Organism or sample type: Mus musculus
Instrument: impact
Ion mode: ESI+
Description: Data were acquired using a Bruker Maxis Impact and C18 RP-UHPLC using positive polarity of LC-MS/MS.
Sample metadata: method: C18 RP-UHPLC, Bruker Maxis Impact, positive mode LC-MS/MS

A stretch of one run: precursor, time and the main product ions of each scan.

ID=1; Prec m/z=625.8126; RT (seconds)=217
mz           Relative [%]
120.080      28
121.084      5
129.103      6
159.094      5
173.126      6
189.135      7
247.113      5
263.106      5
403.231      6
531.326      6
540.006      11
541.007      6
558.015      5
569.289      5
622.030      51
623.033      100
624.034      19
625.806      11

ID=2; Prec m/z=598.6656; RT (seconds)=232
mz           Relative [%]
126.021      15
199.149      6
208.064      11
209.132      5
213.164      6
227.142      11
227.180      6
319.242      16
337.253      47
338.256      14
462.268      100
463.271      29
464.270      8
480.278      7

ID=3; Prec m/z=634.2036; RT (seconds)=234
mz           Relative [%]
120.081      4
263.138      9
518.225      5
536.235      100
537.238      36
538.240      10
554.246      14
555.244      4

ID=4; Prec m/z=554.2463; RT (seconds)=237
mz           Relative [%]
86.095       1
126.023      1
129.102      1
337.249      1
462.269      3
480.270      1
500.212      1
518.225      7
519.225      2
520.224      1
536.238      19
537.241      7
538.240      2
545.241      1
554.246      100

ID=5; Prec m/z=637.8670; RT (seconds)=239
mz           Relative [%]
86.096       25
123.057      7
136.075      23
171.147      10
175.117      9
199.145      16
199.181      73
200.184      10
213.159      9
227.176      100
228.178      15
263.137      7
284.142      9
326.244      32
344.183      14
387.200      7
425.314      7
464.218      10

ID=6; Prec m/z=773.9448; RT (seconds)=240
mz           Relative [%]
126.022      32
319.242      5
337.253      21
338.257      6
355.264      15
462.268      50
463.271      16
464.269      4
480.278      100
481.282      32
482.280      10
498.289      12
499.292      4

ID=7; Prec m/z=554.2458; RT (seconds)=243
mz           Relative [%]
86.095       2
120.080      5
159.091      1
169.135      1
183.150      2
211.143      3
462.270      1
500.211      2
518.225      6
519.232      2
536.236      33
537.237      8
538.236      3
545.237      2
554.246      100

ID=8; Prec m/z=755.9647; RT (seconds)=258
mz           Relative [%]
126.021      6
201.165      5
208.063      6
227.144      4
319.243      7
337.254      24
338.257      7
339.267      7
460.251      5
462.268      83
463.271      22
464.282      100
465.286      26
466.282      8
480.278      34
481.281      10
482.292      12
498.288      6

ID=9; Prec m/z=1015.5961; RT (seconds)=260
mz           Relative [%]
337.253      13
462.267      100
463.271      29
464.275      12
480.278      48
481.282      15
482.282      5
498.288      25
499.292      8
516.300      9

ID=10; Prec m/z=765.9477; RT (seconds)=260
mz           Relative [%]
126.021      5
319.244      5
337.253      24
338.256      8
462.267      100
463.270      30
464.272      11
480.278      25
481.281      9
498.289      11

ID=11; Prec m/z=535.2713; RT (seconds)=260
mz           Relative [%]
126.022      12
148.003      44
208.063      9
227.144      11
319.242      14
337.253      41
338.257      11
395.256      14
413.265      21
462.268      100
463.272      32
464.267      10
480.279      9
484.249      25
500.216      19
502.257      16
518.226      17
520.270      9

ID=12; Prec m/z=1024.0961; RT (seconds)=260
mz           Relative [%]
337.252      13
462.267      100
463.270      20
464.270      6
480.278      47
481.280      11
498.289      27
499.291      6
516.298      13

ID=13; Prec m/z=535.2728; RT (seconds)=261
mz           Relative [%]
126.021      8
148.003      50
208.065      10
227.142      10
319.243      12
337.252      41
338.255      12
395.255      13
413.267      20
462.268      100
463.271      27
464.268      10
480.279      10
484.249      32
500.211      19
502.259      17
518.224      10
520.271      12

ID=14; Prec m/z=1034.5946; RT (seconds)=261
mz           Relative [%]
337.253      12
462.268      100
463.271      30
464.269      8
480.278      50
481.281      16
482.279      5
498.289      31
499.292      10
516.299      11
1031.591     7
1032.594     5

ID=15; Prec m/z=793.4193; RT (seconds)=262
mz           Relative [%]
319.243      7
337.253      28
338.257      7
462.267      100
463.270      25
464.267      9
480.277      22
481.282      7
498.288      10
500.215      33
501.216      11
518.224      14
536.233      6
538.280      10
554.242      13
555.250      6
560.260      4

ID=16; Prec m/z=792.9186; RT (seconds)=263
mz           Relative [%]
319.243      5
337.253      23
338.256      6
462.267      100
463.271      30
464.268      8
480.278      19
481.279      6
498.286      5
500.214      29
501.219      8
518.225      14
520.270      5
536.234      4
538.280      12
554.247      15

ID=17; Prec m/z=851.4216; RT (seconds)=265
mz           Relative [%]
126.022      6
201.124      4
208.064      5
227.142      4
319.243      6
337.251      39
338.254      7
362.099      5
462.268      100
463.271      34
464.271      8
480.278      17
481.281      7
562.213      4
709.288      5

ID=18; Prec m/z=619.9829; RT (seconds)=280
mz           Relative [%]
173.130      5
289.944      8
331.951      10
351.962      4
352.943      4
353.952      6
393.970      12
413.975      13
415.972      10
455.987      14
475.991      14
477.987      27
540.006      100
541.006      9
554.246      5
558.016      27
559.017      4

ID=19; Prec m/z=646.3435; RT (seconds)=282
mz           Relative [%]
70.066       6
86.097       11
104.055      5
120.079      5
185.129      10
215.139      100
216.141      15
227.175      5
258.110      6
260.104      6
316.168      6
331.141      8
389.148      5
405.180      5
408.156      8
519.190      6
554.246      6
573.258      6

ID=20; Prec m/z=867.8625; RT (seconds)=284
mz           Relative [%]
104.053      9
120.079      6
173.128      100
174.131      13
201.122      57
247.074      9
332.163      7
351.116      8
362.102      19
378.133      6
481.176      6
567.184      15
568.190      7
680.276      10
768.305      9
768.808      7
827.350      13
867.869      12

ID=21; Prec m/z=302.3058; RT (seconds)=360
mz           Relative [%]
88.076       5
106.086      7
284.295      13
302.307      100

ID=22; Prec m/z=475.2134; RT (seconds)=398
mz           Relative [%]
83.086       6
155.010      8
308.297      19
339.289      100
475.211      23

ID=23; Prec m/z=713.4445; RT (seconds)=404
mz           Relative [%]
713.443      100

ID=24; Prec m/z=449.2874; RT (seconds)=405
mz           Relative [%]
359.191      2
383.159      2
401.167      8
402.172      2
419.174      10
437.195      5
449.287      100

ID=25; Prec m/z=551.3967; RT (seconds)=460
mz           Relative [%]
123.117      6
131.001      15
135.118      5
149.011      18
167.022      18
197.120      36
206.124      27
223.047      7
243.143      10
263.245      6
319.198      23
337.204      100
337.275      7
338.207      21
355.214      17
374.258      67
374.761      35

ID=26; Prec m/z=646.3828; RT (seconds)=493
mz           Relative [%]
161.059      34
162.064      6
175.111      10
177.091      4
217.123      94
218.127      14
219.130      5
261.149      55
262.151      14
325.216      100
326.219      20
367.224      8

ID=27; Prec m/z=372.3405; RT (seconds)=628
mz           Relative [%]
175.110      5
177.130      7
217.157      33
233.190      100
234.192      21

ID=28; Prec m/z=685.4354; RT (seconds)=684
mz           Relative [%]
190.898      5
685.434      100
